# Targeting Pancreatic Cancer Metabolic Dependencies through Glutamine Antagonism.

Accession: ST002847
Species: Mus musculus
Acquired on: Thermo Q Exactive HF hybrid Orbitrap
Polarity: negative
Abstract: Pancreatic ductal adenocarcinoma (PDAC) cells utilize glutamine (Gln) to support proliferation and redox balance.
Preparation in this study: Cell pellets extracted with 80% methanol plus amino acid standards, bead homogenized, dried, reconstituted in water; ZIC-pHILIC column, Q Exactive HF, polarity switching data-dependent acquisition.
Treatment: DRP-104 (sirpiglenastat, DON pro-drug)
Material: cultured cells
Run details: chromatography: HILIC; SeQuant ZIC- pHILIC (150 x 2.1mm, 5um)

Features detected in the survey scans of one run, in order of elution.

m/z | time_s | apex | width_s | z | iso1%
78.002 | 654 | 3.7e4 | 15 | - | -
98.983 | 654 | 3.7e4 | 25 | - | -
121.899 | 654 | 3.7e4 | 17 | - | -
121.891 | 654 | 3.6e4 | 19 | - | -
121.855 | 654 | 3.6e4 | 15 | - | -
352.027 | 654 | 3.4e4 | 18 | - | -
205.051 | 654 | 3.3e4 | 15 | - | -
77.990 | 654 | 3.3e4 | 19 | - | -
318.041 | 654 | 3.2e4 | 15 | - | -
121.881 | 654 | 3.1e4 | 15 | - | -
487.675 | 654 | 3.1e4 | 10 | - | -
164.071 | 654 | 3.0e4 | 20 | - | -
309.279 | 654 | 3.0e4 | 42 | - | -
142.025 | 655 | 1.6e5 | 22 | - | -
75.008 | 655 | 1.5e5 | 22 | - | -
145.049 | 655 | 1.3e5 | 15 | - | -
77.988 | 655 | 1.2e5 | 9 | - | -
131.034 | 655 | 1.0e5 | 18 | - | -
177.040 | 655 | 6.7e4 | 13 | - | -
77.998 | 655 | 6.6e4 | 12 | - | -
417.179 | 655 | 6.0e4 | 15 | - | -
187.060 | 655 | 5.9e4 | 13 | - | -
187.097 | 655 | 5.9e4 | 18 | - | -
487.485 | 655 | 5.9e4 | 11 | - | -
350.030 | 655 | 5.4e4 | 18 | - | -
78.005 | 655 | 5.2e4 | 15 | - | -
143.034 | 655 | 5.1e4 | 19 | - | -
159.065 | 655 | 4.7e4 | 17 | - | -
78.016 | 655 | 4.1e4 | 11 | - | -
78.022 | 655 | 3.7e4 | 12 | - | -
124.999 | 655 | 3.5e4 | 12 | - | -
105.018 | 655 | 3.1e4 | 26 | - | -
277.144 | 655 | 3.0e4 | 14 | - | -
307.060 | 655 | 3.0e4 | 8 | - | -
149.045 | 655 | 2.9e4 | 18 | - | -
73.028 | 655 | 2.8e4 | 27 | - | -
201.113 | 655 | 2.8e4 | 12 | - | -
74.961 | 655 | 2.8e4 | 36 | - | -
128.060 | 655 | 2.8e4 | 17 | - | -
366.108 | 657 | 1.8e5 | 11 | - | -
121.874 | 657 | 1.4e5 | 8 | - | -
195.002 | 657 | 1.4e5 | 8 | - | -
391.092 | 657 | 1.3e5 | 9 | - | -
160.841 | 657 | 9.1e4 | 12 | - | -
383.099 | 657 | 8.7e4 | 11 | - | -
226.048 | 657 | 8.6e4 | 13 | - | -
77.999 | 657 | 7.4e4 | 12 | - | -
136.890 | 657 | 6.4e4 | 30 | - | -
100.055 | 657 | 5.1e4 | 20 | - | -
260.980 | 657 | 4.7e4 | 11 | - | -
157.050 | 657 | 4.4e4 | 9 | - | -
195.999 | 657 | 4.4e4 | 19 | - | -
286.071 | 657 | 4.4e4 | 15 | - | -
114.055 | 657 | 4.0e4 | 17 | - | -
239.139 | 657 | 4.0e4 | 68 | - | -
152.871 | 657 | 3.6e4 | 18 | - | -
77.977 | 657 | 3.4e4 | 12 | - | -
105.018 | 657 | 3.2e4 | 21 | - | -
111.019 | 657 | 3.1e4 | 34 | - | -
135.894 | 657 | 3.1e4 | 14 | - | -
164.835 | 657 | 3.0e4 | 18 | - | -
98.948 | 657 | 2.9e4 | 9 | - | -
201.076 | 657 | 2.9e4 | 16 | - | -
163.110 | 658 | 2.0e5 | 15 | - | -
163.036 | 658 | 1.8e5 | 14 | - | -
118.073 | 658 | 1.6e5 | 12 | - | -
165.040 | 658 | 1.5e5 | 11 | - | -
479.115 | 658 | 1.4e5 | 22 | 1 | 21
154.095 | 658 | 1.3e5 | 11 | - | -
306.099 | 658 | 1.3e5 | 10 | - | -
118.027 | 658 | 1.2e5 | 12 | - | -
121.872 | 658 | 1.2e5 | 17 | - | -
162.075 | 658 | 6.7e4 | 17 | - | -
157.049 | 658 | 6.6e4 | 31 | - | -
121.893 | 658 | 6.2e4 | 12 | - | -
78.008 | 658 | 6.1e4 | 9 | - | -
121.871 | 658 | 5.1e4 | 15 | - | -
169.833 | 658 | 4.5e4 | 9 | - | -
329.123 | 658 | 4.2e4 | 68 | - | -
111.007 | 658 | 4.1e4 | 14 | - | -
241.071 | 658 | 4.1e4 | 16 | - | -
167.836 | 658 | 3.7e4 | 15 | - | -
78.021 | 658 | 3.7e4 | 21 | - | -
175.060 | 658 | 3.7e4 | 10 | - | -
72.008 | 658 | 3.5e4 | 11 | - | -
115.039 | 658 | 3.4e4 | 16 | - | -
121.850 | 660 | 8.2e4 | 21 | - | -
195.810 | 660 | 8.1e4 | 13 | - | -
132.840 | 660 | 4.8e4 | 16 | - | -
185.081 | 660 | 4.6e4 | 62 | - | -
140.070 | 660 | 4.6e4 | 60 | - | -
98.023 | 660 | 4.2e4 | 25 | - | -
238.108 | 660 | 4.0e4 | 35 | - | -
112.998 | 660 | 3.9e4 | 14 | - | -
157.061 | 660 | 3.6e4 | 20 | - | -
129.054 | 660 | 3.4e4 | 32 | - | -
189.076 | 660 | 3.2e4 | 26 | - | -
217.070 | 660 | 3.2e4 | 15 | - | -
93.044 | 661 | 5.1e4 | 20 | - | -
77.027 | 661 | 4.3e4 | 8 | - | -
88.003 | 661 | 4.1e4 | 24 | - | -
167.057 | 661 | 3.2e4 | 11 | - | -
212.020 | 661 | 3.0e4 | 7 | - | -
154.027 | 663 | 1.2e5 | 15 | - | -
118.073 | 663 | 1.1e5 | 5 | - | -
217.088 | 663 | 9.4e4 | 9 | - | -
347.058 | 663 | 9.3e4 | 12 | - | -
662.099 | 663 | 8.5e4 | 17 | - | -
157.122 | 663 | 6.2e4 | 18 | - | -
88.025 | 663 | 5.6e4 | 22 | - | -
121.872 | 663 | 5.3e4 | 8 | - | -
134.836 | 663 | 5.3e4 | 12 | - | -
89.042 | 663 | 4.4e4 | 16 | - | -
387.164 | 663 | 3.7e4 | 12 | - | -
195.100 | 663 | 3.4e4 | 10 | - | -
91.006 | 663 | 3.3e4 | 22 | - | -
139.006 | 664 | 7.9e4 | 15 | - | -
121.894 | 664 | 7.2e4 | 8 | - | -
121.851 | 664 | 6.7e4 | 5 | - | -
77.987 | 664 | 5.9e4 | 11 | - | -
188.020 | 664 | 5.2e4 | 11 | - | -
404.013 | 664 | 3.2e4 | 11 | - | -
96.986 | 664 | 3.1e4 | 5 | - | -
121.874 | 665 | 7.7e4 | 7 | - | -
78.010 | 665 | 6.2e4 | 5 | - | -
181.028 | 665 | 5.6e4 | 17 | - | -
176.009 | 665 | 4.9e4 | 16 | - | -
143.107 | 665 | 2.9e4 | 12 | - | -
540.052 | 667 | 1.4e5 | 15 | 1 | 20
298.113 | 667 | 1.3e5 | 25 | 1 | 13
121.896 | 667 | 5.9e4 | 13 | - | -
221.031 | 667 | 5.2e4 | 19 | - | -
199.169 | 667 | 3.3e4 | 59 | - | -
188.020 | 667 | 3.1e4 | 7 | - | -
137.034 | 667 | 2.9e4 | 16 | - | -
77.988 | 668 | 5.9e4 | 8 | - | -
166.015 | 668 | 3.5e4 | 6 | - | -
111.008 | 668 | 3.4e4 | 39 | - | -
232.924 | 669 | 2.0e5 | 5 | - | -
199.804 | 669 | 1.6e5 | 5 | - | -
286.911 | 669 | 1.0e5 | 6 | - | -
121.875 | 669 | 6.8e4 | 12 | - | -
82.953 | 669 | 4.5e4 | 49 | - | -
288.908 | 669 | 3.1e4 | 12 | - | -
94.996 | 670 | 9.4e4 | 13 | - | -
89.042 | 672 | 4.9e4 | 19 | - | -
214.832 | 672 | 3.4e4 | 6 | - | -
162.076 | 672 | 3.0e4 | 10 | - | -
224.012 | 672 | 2.7e4 | 13 | - | -
382.549 | 673 | 6.3e4 | 16 | - | -
121.852 | 674 | 5.3e4 | 16 | - | -
185.054 | 674 | 4.9e4 | 17 | - | -
78.011 | 674 | 4.8e4 | 12 | - | -
123.926 | 674 | 4.0e4 | 16 | - | -
94.996 | 677 | 9.4e4 | 12 | - | -
161.045 | 677 | 8.4e4 | 24 | - | -
121.850 | 677 | 5.2e4 | 5 | - | -
155.065 | 677 | 4.9e4 | 10 | - | -
295.006 | 677 | 4.1e4 | 16 | - | -
185.055 | 677 | 3.9e4 | 10 | - | -
168.049 | 677 | 3.6e4 | 27 | - | -
343.136 | 677 | 2.9e4 | 27 | - | -
101.023 | 678 | 2.0e5 | 13 | - | -
85.028 | 678 | 1.5e5 | 19 | - | -
293.009 | 678 | 1.1e5 | 18 | - | -
143.034 | 678 | 8.5e4 | 20 | - | -
94.963 | 678 | 7.3e4 | 12 | - | -
121.872 | 678 | 5.0e4 | 5 | - | -
202.082 | 678 | 4.8e4 | 17 | - | -
142.025 | 678 | 4.7e4 | 9 | - | -
164.981 | 678 | 4.3e4 | 8 | - | -
95.012 | 678 | 3.8e4 | 17 | - | -
123.877 | 678 | 2.8e4 | 14 | - | -
154.947 | 679 | 9.7e4 | 12 | - | -
131.045 | 679 | 5.0e4 | 16 | - | -
359.118 | 679 | 4.7e4 | 12 | - | -
547.167 | 679 | 3.6e4 | 15 | - | -
293.018 | 679 | 3.3e4 | 9 | - | -
249.125 | 679 | 2.9e4 | 15 | - | -
134.836 | 681 | 6.0e4 | 5 | - | -
132.839 | 681 | 5.5e4 | 5 | - | -
139.953 | 681 | 4.8e4 | 15 | - | -
138.859 | 681 | 3.4e4 | 17 | - | -
134.893 | 681 | 3.3e4 | 16 | - | -
271.036 | 682 | 1.5e5 | 12 | - | -
171.077 | 682 | 1.2e5 | 14 | - | -
77.999 | 682 | 4.3e4 | 9 | - | -
166.014 | 682 | 4.2e4 | 22 | - | -
231.044 | 682 | 3.8e4 | 16 | - | -
141.016 | 682 | 3.2e4 | 18 | - | -
443.139 | 682 | 2.7e4 | 14 | - | -
361.006 | 684 | 1.9e5 | 17 | 1 | 9
288.075 | 684 | 1.7e5 | 8 | - | -
241.011 | 684 | 1.0e5 | 12 | - | -
94.962 | 684 | 9.5e4 | 12 | - | -
127.983 | 684 | 4.9e4 | 11 | - | -
420.117 | 684 | 3.6e4 | 8 | - | -
170.020 | 684 | 3.6e4 | 28 | - | -
215.055 | 684 | 2.9e4 | 7 | - | -
129.012 | 684 | 2.8e4 | 24 | - | -
